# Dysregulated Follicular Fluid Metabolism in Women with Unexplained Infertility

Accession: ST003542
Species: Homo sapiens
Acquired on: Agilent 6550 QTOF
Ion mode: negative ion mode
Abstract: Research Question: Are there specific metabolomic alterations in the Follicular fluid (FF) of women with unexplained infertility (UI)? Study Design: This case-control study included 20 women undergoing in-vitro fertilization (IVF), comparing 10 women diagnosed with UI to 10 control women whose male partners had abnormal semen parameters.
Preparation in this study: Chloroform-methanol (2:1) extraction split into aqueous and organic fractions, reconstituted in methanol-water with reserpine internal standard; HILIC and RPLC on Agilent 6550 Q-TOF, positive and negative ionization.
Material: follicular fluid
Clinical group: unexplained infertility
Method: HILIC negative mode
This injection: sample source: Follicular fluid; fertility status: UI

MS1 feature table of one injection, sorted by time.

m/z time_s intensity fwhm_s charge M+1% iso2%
331.0772 353 2.5e3 40 - - -
283.0248 353 2.3e3 34 - - -
331.0398 353 2.2e3 34 - - -
189.0365 353 1.8e3 50 - - -
249.0352 353 1.3e3 28 - - -
333.0374 353 1.1e3 28 - - -
413.0996 358 3.8e3 28 - - -
307.0804 358 2.5e3 19 - - -
495.1288 358 2.4e3 31 - - -
309.1118 358 2.2e3 25 - - -
379.0670 358 2.0e3 22 - - -
407.1064 358 1.4e3 24 - - -
123.8993 358 1.4e3 73 - - -
995.0487 358 1.3e3 32 - - -
147.0271 358 1.2e3 71 - - -
125.8965 358 1.1e3 23 - - -
195.0281 358 9.6e2 20 - - -
833.0267 358 9.3e2 14 - - -
345.0552 360 3.6e3 32 - - -
231.0470 360 3.2e3 19 - - -
365.0832 360 2.2e3 30 - - -
257.0642 360 2.1e3 96 - - -
433.1399 360 1.5e3 34 - - -
464.0842 360 1.5e3 15 - - -
188.9794 360 1.5e3 22 - - -
919.0420 360 1.4e3 40 1 70 92
917.0368 360 1.3e3 35 - - -
965.0435 360 1.3e3 31 - - -
130.9902 360 1.2e3 22 - - -
116.9935 360 1.2e3 27 - - -
813.0348 360 1.2e3 25 - - -
769.0253 360 1.2e3 24 - - -
968.0533 360 1.2e3 19 - - -
993.0469 360 1.1e3 35 1 91 -
763.0395 360 1.1e3 30 - - -
781.0241 360 1.1e3 41 - - -
869.0337 360 1.0e3 25 - - -
151.0375 360 1.0e3 21 - - -
988.0390 360 1.0e3 35 - - -
721.0261 360 9.7e2 38 - - -
